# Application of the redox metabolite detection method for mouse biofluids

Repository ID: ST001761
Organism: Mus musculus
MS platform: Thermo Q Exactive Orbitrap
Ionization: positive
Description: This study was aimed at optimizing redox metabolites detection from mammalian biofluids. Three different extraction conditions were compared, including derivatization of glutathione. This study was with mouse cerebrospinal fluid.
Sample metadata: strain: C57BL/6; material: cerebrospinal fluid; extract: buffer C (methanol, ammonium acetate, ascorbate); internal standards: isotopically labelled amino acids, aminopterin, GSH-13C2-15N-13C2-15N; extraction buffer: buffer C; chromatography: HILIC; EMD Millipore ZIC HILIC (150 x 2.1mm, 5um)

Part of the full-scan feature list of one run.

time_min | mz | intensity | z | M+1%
12.60 | 164.128 | 3.1e4 | - | -
12.60 | 173.165 | 2.2e4 | - | -
12.60 | 242.985 | 1.8e4 | - | -
12.60 | 120.089 | 1.7e4 | - | -
12.60 | 198.112 | 1.5e4 | - | -
12.60 | 190.035 | 1.5e4 | - | -
12.60 | 137.132 | 1.4e4 | - | -
12.64 | 162.961 | 5.6e4 | - | -
12.64 | 111.092 | 3.2e4 | - | -
12.64 | 211.169 | 2.5e4 | - | -
12.64 | 620.435 | 2.4e4 | - | -
12.64 | 214.180 | 1.9e4 | - | -
12.64 | 168.138 | 1.9e4 | - | -
12.64 | 239.128 | 1.7e4 | - | -
12.67 | 226.097 | 3.3e4 | - | -
12.67 | 125.038 | 3.2e4 | - | -
12.67 | 224.936 | 3.1e4 | - | -
12.67 | 130.933 | 2.8e4 | - | -
12.67 | 539.163 | 2.4e4 | - | -
12.67 | 169.086 | 2.3e4 | - | -
12.67 | 290.907 | 1.4e4 | - | -
12.71 | 184.943 | 4.9e4 | - | -
12.71 | 215.164 | 2.0e4 | - | -
12.75 | 165.087 | 3.5e4 | - | -
12.75 | 241.154 | 3.1e4 | - | -
12.75 | 482.404 | 2.8e4 | - | -
12.75 | 193.122 | 2.7e4 | - | -
12.75 | 322.295 | 2.6e4 | - | -
12.75 | 220.177 | 2.5e4 | - | -
12.75 | 435.300 | 2.4e4 | - | -
12.75 | 150.128 | 2.4e4 | - | -
12.75 | 179.064 | 2.3e4 | - | -
12.75 | 309.227 | 2.0e4 | - | -
12.75 | 251.070 | 2.0e4 | - | -
12.75 | 448.290 | 1.9e4 | - | -
12.75 | 213.185 | 1.9e4 | - | -
12.75 | 128.071 | 1.9e4 | - | -
12.75 | 120.024 | 1.8e4 | - | -
12.75 | 166.107 | 1.8e4 | - | -
12.75 | 291.252 | 1.2e4 | - | -
12.78 | 220.919 | 2.3e4 | - | -
12.78 | 185.117 | 2.3e4 | - | -
12.78 | 181.122 | 2.1e4 | - | -
12.78 | 218.936 | 1.9e4 | - | -
12.78 | 251.046 | 1.9e4 | - | -
12.78 | 200.201 | 1.6e4 | - | -
12.82 | 154.086 | 2.1e4 | - | -
12.82 | 203.143 | 2.0e4 | - | -
12.82 | 133.101 | 1.6e4 | - | -
12.82 | 236.998 | 1.3e4 | - | -
12.86 | 252.123 | 1.9e4 | - | -
12.89 | 392.287 | 5.8e4 | - | -
12.89 | 133.097 | 5.7e4 | - | -
12.89 | 532.383 | 3.7e4 | - | -
12.89 | 576.409 | 3.6e4 | - | -
12.89 | 115.087 | 3.3e4 | - | -
12.89 | 409.183 | 3.0e4 | - | -
12.89 | 415.042 | 2.7e4 | - | -
12.89 | 148.025 | 2.7e4 | - | -
12.89 | 125.038 | 2.7e4 | - | -
12.89 | 90.091 | 2.6e4 | - | -
12.89 | 178.123 | 2.5e4 | - | -
12.89 | 214.180 | 2.4e4 | - | -
12.89 | 493.349 | 2.4e4 | - | -
12.89 | 204.087 | 2.3e4 | - | -
12.89 | 139.075 | 2.2e4 | - | -
12.89 | 438.378 | 2.1e4 | - | -
12.89 | 115.075 | 2.0e4 | - | -
12.89 | 118.050 | 1.8e4 | - | -
12.89 | 132.102 | 1.8e4 | - | -
12.89 | 297.057 | 1.6e4 | - | -
12.89 | 448.290 | 1.5e4 | - | -
12.93 | 177.039 | 6.6e4 | - | -
12.93 | 203.183 | 4.0e4 | - | -
12.93 | 237.196 | 3.6e4 | - | -
12.93 | 200.164 | 3.4e4 | - | -
12.93 | 185.092 | 3.2e4 | - | -
12.93 | 111.055 | 3.1e4 | - | -
12.93 | 492.404 | 3.0e4 | - | -
12.93 | 557.245 | 3.0e4 | - | -
12.93 | 294.227 | 2.6e4 | - | -
12.93 | 415.211 | 2.6e4 | - | -
12.93 | 217.950 | 2.5e4 | - | -
12.93 | 312.167 | 2.4e4 | - | -
12.93 | 244.190 | 2.3e4 | - | -
12.93 | 156.077 | 2.3e4 | - | -
12.93 | 164.920 | 2.1e4 | - | -
12.93 | 362.211 | 2.1e4 | - | -
12.93 | 163.112 | 1.9e4 | - | -
12.97 | 464.143 | 2.8e4 | - | -
12.97 | 164.136 | 2.1e4 | - | -
12.97 | 405.299 | 2.0e4 | - | -
13.00 | 150.027 | 2.7e4 | - | -
13.00 | 304.899 | 2.3e4 | - | -
13.00 | 188.129 | 2.1e4 | - | -
13.00 | 181.122 | 2.1e4 | - | -
13.00 | 137.096 | 1.8e4 | - | -
13.00 | 193.159 | 1.6e4 | - | -
13.00 | 235.154 | 1.3e4 | - | -
13.04 | 244.932 | 3.9e4 | - | -
13.04 | 98.984 | 3.2e4 | - | -
13.04 | 233.967 | 2.5e4 | - | -
13.04 | 125.038 | 2.5e4 | - | -
13.04 | 612.181 | 2.4e4 | - | -
13.04 | 116.107 | 1.9e4 | - | -
13.04 | 166.107 | 1.9e4 | - | -
13.04 | 221.017 | 1.8e4 | - | -
13.04 | 121.086 | 1.7e4 | - | -
13.04 | 260.912 | 1.7e4 | - | -
13.04 | 352.921 | 1.6e4 | - | -
13.04 | 126.091 | 1.4e4 | - | -
13.08 | 266.914 | 3.6e4 | - | -
13.08 | 220.919 | 2.1e4 | - | -
13.08 | 344.891 | 2.0e4 | - | -
13.08 | 156.102 | 2.0e4 | - | -
13.08 | 465.376 | 1.7e4 | - | -
13.08 | 304.936 | 1.7e4 | - | -
13.11 | 142.086 | 2.2e4 | - | -
13.11 | 129.091 | 1.9e4 | - | -
13.11 | 117.102 | 1.7e4 | - | -
13.15 | 360.362 | 2.6e4 | - | -
13.15 | 252.123 | 2.4e4 | - | -
13.15 | 121.101 | 2.4e4 | - | -
13.15 | 204.087 | 2.4e4 | - | -
13.15 | 202.933 | 1.7e4 | - | -
13.15 | 140.118 | 1.7e4 | - | -
13.15 | 288.195 | 1.7e4 | - | -
13.15 | 148.025 | 1.7e4 | - | -
13.19 | 545.460 | 2.6e4 | - | -
13.19 | 186.185 | 2.6e4 | - | -
13.19 | 488.357 | 2.1e4 | - | -
13.19 | 178.123 | 1.7e4 | - | -
13.19 | 251.046 | 1.7e4 | - | -
13.19 | 422.866 | 1.6e4 | - | -
13.19 | 165.091 | 1.6e4 | - | -
13.22 | 122.006 | 5.9e4 | - | -
13.22 | 203.955 | 5.0e4 | - | -
13.22 | 123.080 | 3.2e4 | - | -
13.22 | 102.091 | 3.0e4 | - | -
13.22 | 169.086 | 2.7e4 | - | -
13.22 | 79.021 | 2.6e4 | - | -
13.22 | 268.190 | 2.6e4 | - | -
13.22 | 180.159 | 2.5e4 | - | -
13.22 | 115.075 | 2.4e4 | - | -
13.22 | 159.065 | 2.4e4 | - | -
13.22 | 120.024 | 2.4e4 | - | -
13.22 | 172.097 | 2.3e4 | - | -
13.22 | 120.089 | 2.1e4 | - | -
13.22 | 166.064 | 2.1e4 | - | -
13.22 | 90.091 | 2.0e4 | - | -
13.22 | 250.891 | 1.8e4 | - | -
13.22 | 174.001 | 1.7e4 | - | -
13.22 | 200.172 | 1.7e4 | - | -
13.22 | 87.044 | 1.6e4 | - | -
13.26 | 153.127 | 3.8e4 | - | -
13.26 | 144.102 | 2.3e4 | - | -
13.26 | 332.005 | 2.0e4 | - | -
13.26 | 173.165 | 1.8e4 | - | -
13.26 | 129.066 | 1.6e4 | - | -
13.29 | 137.984 | 4.3e4 | - | -
13.29 | 190.050 | 2.5e4 | - | -
13.29 | 280.162 | 2.2e4 | - | -
13.29 | 438.378 | 1.8e4 | - | -
13.29 | 278.903 | 1.6e4 | - | -
13.29 | 220.925 | 1.3e4 | - | -
13.33 | 405.299 | 2.1e4 | - | -
13.33 | 251.070 | 2.1e4 | - | -
13.33 | 244.190 | 1.5e4 | - | -
13.37 | 181.122 | 2.2e4 | - | -
13.37 | 203.143 | 2.0e4 | - | -
13.37 | 539.163 | 1.9e4 | - | -
13.37 | 125.060 | 1.9e4 | - | -
13.37 | 121.086 | 1.6e4 | - | -
13.37 | 132.102 | 1.5e4 | - | -
13.37 | 84.044 | 1.5e4 | - | -
13.37 | 535.264 | 1.3e4 | - | -
13.37 | 184.133 | 1.2e4 | - | -
13.40 | 161.128 | 6.3e4 | - | -
13.40 | 532.384 | 2.9e4 | - | -
13.40 | 211.169 | 2.8e4 | - | -
13.40 | 164.920 | 2.5e4 | - | -
13.40 | 196.105 | 2.2e4 | - | -
13.40 | 476.394 | 2.2e4 | - | -
13.44 | 274.910 | 5.0e4 | - | -
13.44 | 125.038 | 2.7e4 | - | -
13.44 | 185.117 | 2.3e4 | - | -
13.44 | 304.899 | 2.2e4 | - | -
13.44 | 220.182 | 2.2e4 | - | -
13.44 | 293.174 | 2.1e4 | - | -
13.44 | 157.086 | 2.0e4 | - | -
13.44 | 251.046 | 2.0e4 | - | -
13.44 | 136.076 | 1.7e4 | - | -
13.44 | 217.950 | 1.7e4 | - | -
13.44 | 137.071 | 1.5e4 | - | -
13.44 | 165.068 | 1.4e4 | - | -
13.44 | 238.180 | 1.3e4 | - | -
13.48 | 98.984 | 4.2e4 | - | -
13.48 | 186.185 | 2.2e4 | - | -
13.48 | 120.024 | 2.2e4 | - | -
13.48 | 452.880 | 2.2e4 | - | -
